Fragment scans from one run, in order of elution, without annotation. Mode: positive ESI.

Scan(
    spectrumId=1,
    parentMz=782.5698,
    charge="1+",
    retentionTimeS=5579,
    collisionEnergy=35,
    peak_list={259.840: 11, 264.099: 26, 472.445: 40, 478.457: 14, 505.538: 100, 521.416: 14, 626.111: 30, 666.650: 35, 764.687: 18, 765.323: 7, 771.638: 19}
)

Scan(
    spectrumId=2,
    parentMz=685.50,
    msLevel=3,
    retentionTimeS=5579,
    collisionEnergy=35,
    peak_list={264.354: 24, 502.651: 70, 516.724: 9, 626.537: 100, 667.152: 23}
)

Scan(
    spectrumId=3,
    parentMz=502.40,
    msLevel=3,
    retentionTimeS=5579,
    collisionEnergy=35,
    peak_list={161.179: 4, 177.273: 1, 263.288: 2, 264.701: 2, 279.660: 1, 280.372: 1, 307.679: 7, 403.767: 2, 443.378: 100}
)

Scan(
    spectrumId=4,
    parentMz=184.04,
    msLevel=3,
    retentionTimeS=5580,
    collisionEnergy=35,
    peak_list={59.889: 7, 85.983: 100, 124.930: 17}
)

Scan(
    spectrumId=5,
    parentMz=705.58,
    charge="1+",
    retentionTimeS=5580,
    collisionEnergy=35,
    peak_list={317.088: 2, 348.349: 5, 379.822: 5, 397.338: 6, 491.516: 3, 522.729: 3, 563.660: 33, 564.540: 20, 568.654: 3, 605.627: 26, 617.400: 3, 626.244: 4, 627.423: 8, 634.711: 12, 670.482: 2, 686.470: 100, 687.532: 48, 688.612: 3}
)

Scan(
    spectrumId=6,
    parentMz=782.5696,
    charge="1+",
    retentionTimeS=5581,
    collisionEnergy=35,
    peak_list={262.173: 39, 326.104: 30, 478.689: 38, 487.149: 63, 496.201: 65, 501.217: 73, 526.498: 32, 565.207: 83, 599.519: 32, 671.418: 61, 677.694: 73, 694.722: 39, 699.047: 54, 725.124: 100, 741.316: 74}
)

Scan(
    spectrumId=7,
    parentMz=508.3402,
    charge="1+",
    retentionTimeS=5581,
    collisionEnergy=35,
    peak_list={184.066: 18, 490.408: 100}
)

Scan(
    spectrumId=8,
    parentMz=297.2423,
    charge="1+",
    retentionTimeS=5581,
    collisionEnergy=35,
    peak_list={165.069: 1, 223.104: 1, 239.141: 1, 243.099: 3, 261.219: 8, 279.178: 100}
)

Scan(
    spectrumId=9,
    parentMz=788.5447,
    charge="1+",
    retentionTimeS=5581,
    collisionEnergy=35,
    peak_list={389.052: 3, 419.197: 2, 551.828: 1, 603.641: 25, 604.738: 33, 605.586: 100, 648.149: 3, 690.671: 3, 692.494: 2, 746.107: 2, 772.587: 6}
)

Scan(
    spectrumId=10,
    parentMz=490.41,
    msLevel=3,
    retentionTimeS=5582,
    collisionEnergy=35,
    peak_list={163.057: 2, 181.035: 2, 233.032: 2, 266.401: 1, 295.290: 4, 431.260: 100, 431.862: 1}
)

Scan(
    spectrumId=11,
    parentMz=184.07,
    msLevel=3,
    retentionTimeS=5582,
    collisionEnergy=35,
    peak_list={59.933: 22, 64.679: 7, 85.931: 100, 124.877: 61, 165.783: 11}
)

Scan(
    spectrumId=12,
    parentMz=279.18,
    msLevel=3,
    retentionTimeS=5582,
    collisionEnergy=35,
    peak_list={94.999: 6, 108.951: 3, 123.016: 4, 134.976: 3, 137.121: 5, 147.016: 9, 149.064: 5, 151.041: 3, 163.125: 4, 165.217: 4, 167.123: 3, 169.007: 3, 173.044: 3, 179.149: 3, 180.887: 4, 187.237: 4, 191.089: 4, 195.113: 10, 201.261: 3, 205.184: 3, 209.155: 3, 215.283: 3, 219.104: 6, 221.117: 5, 223.218: 4, 233.321: 3, 243.249: 29, 261.147: 100}
)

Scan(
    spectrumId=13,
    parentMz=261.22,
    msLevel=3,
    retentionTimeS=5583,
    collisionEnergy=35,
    peak_list={90.951: 3, 94.975: 5, 107.211: 3, 113.095: 4, 135.207: 5, 147.167: 2, 149.116: 5, 153.050: 2, 161.285: 12, 162.960: 11, 165.106: 6, 173.255: 2, 174.834: 3, 177.184: 15, 179.060: 5, 187.181: 8, 188.732: 3, 191.211: 5, 243.292: 100}
)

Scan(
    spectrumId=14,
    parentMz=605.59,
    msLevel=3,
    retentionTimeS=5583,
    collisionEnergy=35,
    peak_list={179.040: 16, 237.376: 15, 250.119: 32, 266.571: 22, 322.019: 16, 506.418: 100}
)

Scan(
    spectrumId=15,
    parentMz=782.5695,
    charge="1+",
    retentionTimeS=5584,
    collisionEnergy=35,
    peak_list={505.441: 28, 625.498: 9, 653.398: 22, 725.556: 100, 738.398: 27}
)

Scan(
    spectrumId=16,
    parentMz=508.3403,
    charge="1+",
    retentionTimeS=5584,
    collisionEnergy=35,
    peak_list={184.131: 23, 490.391: 100, 491.152: 1}
)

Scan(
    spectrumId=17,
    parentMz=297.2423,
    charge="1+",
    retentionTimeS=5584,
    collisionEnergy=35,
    peak_list={243.273: 2, 261.270: 7, 279.172: 100}
)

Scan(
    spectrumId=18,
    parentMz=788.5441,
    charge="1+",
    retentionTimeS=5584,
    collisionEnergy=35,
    peak_list={365.177: 2, 398.313: 3, 445.473: 2, 515.478: 2, 522.031: 2, 539.632: 2, 603.506: 24, 604.482: 57, 605.542: 100, 633.111: 1, 730.607: 4, 771.528: 2, 772.602: 3}
)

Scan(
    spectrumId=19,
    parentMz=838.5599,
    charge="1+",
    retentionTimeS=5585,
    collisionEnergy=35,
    peak_list={387.164: 3, 542.361: 1, 630.576: 3, 653.548: 100, 740.560: 3, 749.474: 2, 771.214: 1, 802.324: 1}
)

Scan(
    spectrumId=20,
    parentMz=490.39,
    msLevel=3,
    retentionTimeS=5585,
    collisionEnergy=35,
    peak_list={165.951: 1, 181.172: 1, 251.215: 5, 259.639: 1, 431.304: 100}
)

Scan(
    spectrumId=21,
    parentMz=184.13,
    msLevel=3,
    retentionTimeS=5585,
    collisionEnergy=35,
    peak_list={60.088: 4, 70.989: 9, 85.904: 100, 125.083: 32, 165.822: 5}
)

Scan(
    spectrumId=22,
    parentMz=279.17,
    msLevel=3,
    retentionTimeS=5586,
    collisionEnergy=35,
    peak_list={95.084: 3, 108.933: 4, 121.070: 4, 123.047: 7, 135.123: 3, 136.899: 5, 147.095: 5, 149.077: 4, 151.060: 7, 154.952: 3, 161.100: 5, 163.137: 3, 165.174: 4, 169.032: 3, 173.052: 5, 177.104: 5, 179.150: 4, 182.914: 3, 187.008: 4, 191.186: 3, 195.034: 3, 209.169: 6, 219.212: 5, 221.284: 3, 223.091: 9, 233.219: 7, 243.218: 45, 261.205: 100}
)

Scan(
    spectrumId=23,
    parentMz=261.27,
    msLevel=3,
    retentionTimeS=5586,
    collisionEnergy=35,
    peak_list={95.298: 6, 106.938: 2, 109.134: 9, 120.985: 12, 131.127: 3, 135.018: 6, 145.011: 9, 146.989: 4, 149.048: 3, 152.969: 2, 160.901: 19, 172.882: 2, 175.172: 13, 177.121: 2, 179.089: 5, 189.118: 20, 193.047: 3, 205.329: 4, 219.220: 5, 233.293: 16, 243.171: 100}
)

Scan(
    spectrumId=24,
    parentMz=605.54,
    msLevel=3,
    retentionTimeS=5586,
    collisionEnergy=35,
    peak_list={216.282: 88, 238.501: 31, 243.267: 100, 265.248: 45, 267.020: 40, 268.198: 87, 301.752: 99, 321.288: 37, 336.386: 41, 342.572: 81, 531.007: 94}
)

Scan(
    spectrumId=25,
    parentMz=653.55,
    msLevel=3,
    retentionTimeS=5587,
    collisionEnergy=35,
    peak_list={226.960: 54, 239.406: 13, 313.477: 29, 315.278: 13, 319.554: 100, 339.543: 31, 341.666: 40, 375.377: 23, 385.788: 36, 541.820: 29}
)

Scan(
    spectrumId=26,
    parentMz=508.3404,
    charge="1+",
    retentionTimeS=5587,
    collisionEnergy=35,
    peak_list={184.012: 20, 490.435: 100}
)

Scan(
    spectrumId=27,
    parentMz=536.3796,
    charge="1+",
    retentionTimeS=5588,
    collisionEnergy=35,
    peak_list={169.083: 1, 265.310: 2, 276.316: 1, 339.390: 14, 357.242: 100, 419.411: 3, 425.464: 2, 461.508: 3, 501.336: 8, 517.322: 5, 518.375: 32, 519.061: 34, 519.865: 1}
)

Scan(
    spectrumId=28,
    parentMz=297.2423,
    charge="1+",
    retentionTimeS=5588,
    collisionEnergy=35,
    peak_list={239.106: 1, 243.245: 2, 261.257: 7, 279.185: 100}
)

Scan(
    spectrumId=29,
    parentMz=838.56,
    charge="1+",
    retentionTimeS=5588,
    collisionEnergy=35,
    peak_list={365.430: 1, 456.331: 2, 541.256: 2, 610.297: 1, 612.373: 1, 653.041: 8, 653.672: 100, 740.513: 1, 800.938: 2, 820.197: 1, 822.763: 1}
)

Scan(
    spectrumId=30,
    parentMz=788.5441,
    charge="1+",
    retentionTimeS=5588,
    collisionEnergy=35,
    peak_list={371.118: 2, 411.191: 1, 412.432: 1, 479.449: 2, 505.079: 4, 507.006: 5, 526.168: 2, 552.914: 3, 603.593: 17, 604.567: 37, 605.570: 100, 628.667: 3, 646.137: 3, 649.688: 3, 655.353: 1, 672.777: 2, 678.720: 2, 688.790: 2, 772.001: 3, 772.986: 2}
)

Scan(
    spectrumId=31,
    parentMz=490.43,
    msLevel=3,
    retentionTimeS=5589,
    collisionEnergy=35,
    peak_list={137.064: 1, 154.951: 1, 163.023: 3, 251.374: 2, 295.381: 8, 307.467: 1, 431.301: 100}
)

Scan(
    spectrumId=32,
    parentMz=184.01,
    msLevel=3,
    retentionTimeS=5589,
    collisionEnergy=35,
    peak_list={59.646: 37, 85.893: 100, 124.955: 52}
)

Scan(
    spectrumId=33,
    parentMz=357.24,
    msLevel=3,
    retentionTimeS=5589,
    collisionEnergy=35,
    peak_list={149.132: 8, 169.835: 34, 199.101: 17, 247.449: 17, 265.290: 97, 283.140: 60, 339.400: 100}
)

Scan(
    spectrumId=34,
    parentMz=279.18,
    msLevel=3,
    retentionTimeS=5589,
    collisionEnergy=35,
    peak_list={95.006: 6, 108.952: 4, 121.003: 3, 123.073: 4, 131.110: 3, 135.158: 3, 137.100: 3, 147.006: 4, 149.015: 3, 151.110: 5, 161.076: 6, 163.030: 3, 165.078: 7, 168.918: 3, 173.120: 5, 179.069: 5, 187.105: 6, 191.166: 4, 193.101: 3, 195.100: 6, 209.194: 6, 215.138: 3, 219.260: 4, 221.258: 3, 223.207: 6, 233.217: 5, 243.289: 33, 261.227: 100}
)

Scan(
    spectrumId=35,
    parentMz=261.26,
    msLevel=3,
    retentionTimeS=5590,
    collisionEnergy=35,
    peak_list={92.982: 6, 94.515: 9, 121.005: 6, 122.924: 3, 133.142: 4, 135.026: 11, 143.818: 5, 147.297: 25, 149.102: 3, 155.044: 6, 161.175: 11, 163.052: 29, 173.362: 7, 179.448: 6, 187.224: 10, 189.133: 8, 199.127: 10, 219.396: 10, 233.142: 7, 243.226: 100}
)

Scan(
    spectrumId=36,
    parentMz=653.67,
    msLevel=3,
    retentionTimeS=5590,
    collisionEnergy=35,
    peak_list={266.774: 86, 287.084: 65, 293.201: 39, 299.294: 100, 327.384: 87, 341.309: 73}
)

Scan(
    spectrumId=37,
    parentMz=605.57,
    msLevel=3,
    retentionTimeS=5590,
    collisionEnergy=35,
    peak_list={249.419: 17, 255.496: 10, 266.189: 100, 273.409: 23, 321.186: 23, 336.368: 23, 407.801: 8, 543.285: 36}
)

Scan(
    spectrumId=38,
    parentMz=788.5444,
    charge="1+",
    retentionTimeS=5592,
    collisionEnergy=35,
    peak_list={380.341: 3, 603.736: 28, 604.644: 100, 690.493: 2}
)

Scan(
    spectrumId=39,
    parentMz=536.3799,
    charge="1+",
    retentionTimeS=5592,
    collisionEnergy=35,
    peak_list={339.154: 5, 357.180: 100, 427.221: 5, 501.350: 8, 517.401: 2, 518.742: 40}
)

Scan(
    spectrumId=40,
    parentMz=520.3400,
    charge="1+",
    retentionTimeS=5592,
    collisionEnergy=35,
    peak_list={183.975: 14, 185.080: 2, 326.265: 3, 373.071: 1, 440.896: 2, 502.386: 29, 503.546: 100}
)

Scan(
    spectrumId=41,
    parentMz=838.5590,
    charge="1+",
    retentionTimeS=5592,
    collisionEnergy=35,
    peak_list={312.994: 2, 316.241: 1, 341.219: 2, 456.530: 1, 512.591: 1, 549.669: 1, 653.548: 100, 676.508: 1, 740.595: 3, 751.886: 2}
)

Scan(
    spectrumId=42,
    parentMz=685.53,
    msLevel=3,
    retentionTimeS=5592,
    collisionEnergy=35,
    peak_list={502.538: 41, 563.279: 3, 626.295: 100, 644.198: 2}
)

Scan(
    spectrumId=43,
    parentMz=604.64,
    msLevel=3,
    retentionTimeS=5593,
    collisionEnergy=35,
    peak_list={211.197: 72, 264.620: 72, 266.220: 28, 301.529: 34, 431.187: 23, 433.935: 93, 540.297: 100}
)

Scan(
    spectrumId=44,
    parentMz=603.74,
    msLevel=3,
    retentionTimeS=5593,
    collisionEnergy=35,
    peak_list={175.360: 36, 193.400: 39, 199.163: 53, 203.918: 25, 213.136: 45, 219.435: 36, 233.163: 42, 243.188: 19, 248.105: 28, 255.618: 63, 263.134: 29, 265.317: 90, 266.529: 39, 267.136: 59, 319.168: 17, 321.987: 46, 335.187: 13, 341.338: 100, 342.638: 15, 346.984: 21, 417.658: 35, 529.388: 79, 530.657: 43, 585.652: 13}
)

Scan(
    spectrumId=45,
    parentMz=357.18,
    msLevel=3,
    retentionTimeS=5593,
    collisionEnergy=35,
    peak_list={133.455: 3, 247.092: 40, 265.176: 60, 283.247: 13, 339.322: 100, 354.086: 11}
)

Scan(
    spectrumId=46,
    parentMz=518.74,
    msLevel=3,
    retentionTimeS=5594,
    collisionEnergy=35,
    peak_list={143.526: 50, 262.158: 53, 344.869: 77, 404.410: 71, 459.616: 100, 500.928: 83}
)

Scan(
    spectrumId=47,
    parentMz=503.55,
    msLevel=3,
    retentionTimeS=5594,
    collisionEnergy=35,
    peak_list={161.145: 2, 163.064: 2, 180.910: 9, 246.216: 1, 264.273: 4, 280.424: 3, 283.291: 2, 443.673: 61, 444.492: 100}
)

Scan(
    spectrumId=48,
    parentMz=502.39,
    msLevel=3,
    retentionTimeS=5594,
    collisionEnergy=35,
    peak_list={163.024: 5, 174.991: 2, 186.962: 1, 203.243: 3, 221.047: 1, 264.312: 2, 280.206: 12, 307.548: 4, 308.315: 2, 319.392: 1, 320.291: 1, 443.324: 100, 444.255: 34}
)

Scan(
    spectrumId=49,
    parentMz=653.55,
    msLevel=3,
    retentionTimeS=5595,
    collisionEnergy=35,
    peak_list={184.240: 64, 184.914: 60, 209.205: 13, 213.309: 42, 223.265: 39, 227.199: 25, 253.527: 18, 267.165: 22, 287.608: 31, 295.362: 100, 301.398: 42, 313.352: 47, 327.718: 59, 341.454: 91, 352.371: 14, 543.560: 56, 559.211: 81}
)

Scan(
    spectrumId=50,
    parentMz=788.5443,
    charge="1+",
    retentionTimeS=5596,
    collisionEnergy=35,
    peak_list={379.375: 2, 506.226: 1, 603.550: 100}
)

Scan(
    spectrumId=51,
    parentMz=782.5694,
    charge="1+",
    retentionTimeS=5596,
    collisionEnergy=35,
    peak_list={263.010: 82, 327.237: 90, 478.571: 28, 500.430: 89, 560.620: 35, 698.079: 100}
)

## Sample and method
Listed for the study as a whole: food metagenome, blank sample
Instrument: LTQ-FT (Thermo Fisher Scientific)
Sample: food: Bread; organism: food metagenome
Project: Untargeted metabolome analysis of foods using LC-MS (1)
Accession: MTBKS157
